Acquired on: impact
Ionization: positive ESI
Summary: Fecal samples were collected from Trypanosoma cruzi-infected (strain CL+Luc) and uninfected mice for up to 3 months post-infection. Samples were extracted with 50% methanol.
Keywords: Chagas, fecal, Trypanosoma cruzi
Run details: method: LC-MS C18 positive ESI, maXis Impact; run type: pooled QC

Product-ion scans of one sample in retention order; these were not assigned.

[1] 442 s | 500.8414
499.330, 35
498.371, 12
467.810, 27
467.312, 100
117.095, 13

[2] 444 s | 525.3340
525.335, 100
496.837, 3
496.329, 5
489.326, 2
455.340, 2
389.255, 2
341.300, 2
184.077, 17
117.099, 3
104.113, 3

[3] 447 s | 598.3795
598.382, 100
563.870, 3
563.374, 8
562.875, 16
562.370, 25
259.139, 2
189.115, 2
131.076, 9
117.095, 3
103.080, 4

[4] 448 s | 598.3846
598.383, 100
569.365, 3
563.371, 3
562.880, 9
562.373, 15
462.274, 2
457.324, 2
175.136, 5
131.076, 9
117.094, 3

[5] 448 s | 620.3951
620.396, 100
617.415, 2
617.363, 2
591.403, 4
585.894, 2
584.887, 4
584.386, 11
540.019, 2
131.074, 5
117.095, 4

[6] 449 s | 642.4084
642.409, 100
607.402, 3
607.357, 3
606.899, 3
606.393, 5
469.371, 10
333.154, 3
175.138, 4
165.096, 9
117.101, 3

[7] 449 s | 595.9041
592.401, 27
563.369, 51
562.878, 85
562.364, 100
458.332, 25
457.327, 36
175.137, 43
131.074, 81
117.098, 58
103.045, 25

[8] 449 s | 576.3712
576.370, 100
541.367, 6
540.860, 13
540.361, 24
259.137, 3
175.138, 6
131.076, 13
117.097, 6

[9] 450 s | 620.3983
620.395, 100
584.858, 2
584.381, 2
579.334, 2
521.294, 2
463.251, 2
175.138, 5
165.095, 3
131.074, 2
117.096, 4

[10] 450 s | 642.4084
642.410, 100
613.407, 3
469.368, 6
389.253, 3
186.132, 2
175.140, 3
165.096, 5
157.108, 2
131.075, 2
117.096, 5

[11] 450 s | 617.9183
616.350, 45
614.911, 30
614.410, 71
584.383, 34
540.009, 47
463.248, 37
347.173, 49
175.141, 38
117.096, 100
87.049, 34

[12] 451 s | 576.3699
576.370, 100
573.380, 1
547.363, 2
540.860, 4
540.359, 5
429.314, 2
137.110, 2
117.096, 3

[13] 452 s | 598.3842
598.383, 100
569.883, 1
569.383, 3
562.873, 2
562.371, 1
477.271, 2
419.230, 2
313.202, 1
175.138, 3
117.096, 2

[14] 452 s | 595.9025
593.361, 42
569.387, 60
562.380, 48
419.230, 38
361.186, 53
303.150, 34
175.137, 33
117.097, 100
103.042, 60
87.049, 34

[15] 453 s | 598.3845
598.383, 100
596.880, 1
569.377, 2
535.305, 2
477.268, 2
419.233, 2
175.137, 2
147.070, 2
117.097, 4
103.044, 3

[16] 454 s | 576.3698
576.370, 100
573.334, 2
549.322, 1
547.869, 2
547.361, 3
491.295, 2
375.199, 2
276.068, 2
175.141, 2
117.097, 3

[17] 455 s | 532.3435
532.343, 100
497.337, 8
496.836, 16
496.332, 41
389.257, 4
131.074, 12

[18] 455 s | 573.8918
549.331, 56
540.357, 55
491.284, 61
375.207, 70
371.234, 51
233.178, 60
186.131, 68
175.133, 100
117.097, 63
115.082, 49

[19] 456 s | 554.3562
554.355, 100
525.353, 6
518.342, 3
447.260, 2
117.094, 5

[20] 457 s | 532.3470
532.343, 100
497.324, 7
496.831, 15
496.331, 32
131.074, 9
117.094, 9

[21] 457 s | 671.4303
671.430, 100
636.932, 3
636.422, 5
635.924, 14
635.420, 14
131.075, 18
103.080, 4

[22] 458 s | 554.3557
554.355, 100
526.356, 2
525.857, 3
525.354, 7
505.298, 1
447.259, 3
389.216, 4
175.138, 2
131.076, 2
117.094, 2

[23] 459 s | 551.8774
526.365, 55
525.852, 82
525.350, 100
506.292, 33
447.260, 51
389.226, 35
233.178, 39
117.095, 36
117.061, 56
87.049, 39

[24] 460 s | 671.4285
671.429, 100
669.433, 3
635.921, 6
333.155, 3
233.180, 2
186.128, 4
175.136, 3
157.125, 3
131.076, 4
117.096, 7

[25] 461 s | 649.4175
649.417, 100
647.423, 4
646.446, 3
614.409, 3
613.901, 4
613.408, 11
521.297, 4
175.138, 4
131.074, 8
117.097, 5

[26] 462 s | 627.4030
627.404, 100
598.405, 2
591.892, 3
591.401, 7
535.308, 2
371.244, 1
361.186, 2
175.137, 4
131.076, 2
117.095, 4

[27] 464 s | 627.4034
627.402, 100
598.899, 2
598.396, 3
535.309, 2
419.228, 2
389.247, 2
361.185, 1
313.200, 2
175.137, 3
117.097, 6

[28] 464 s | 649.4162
649.417, 100
647.433, 3
637.380, 3
620.421, 4
579.340, 2
471.378, 4
347.170, 3
233.179, 3
175.138, 7
117.096, 7

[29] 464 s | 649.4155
649.416, 100
647.433, 2
620.915, 2
620.413, 3
579.337, 2
471.384, 3
405.211, 2
331.209, 2
175.137, 4
117.095, 5

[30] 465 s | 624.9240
622.034, 100
593.341, 18
540.003, 16
535.313, 17
477.269, 16
419.233, 17
361.184, 17
233.178, 20
175.137, 25
117.096, 51
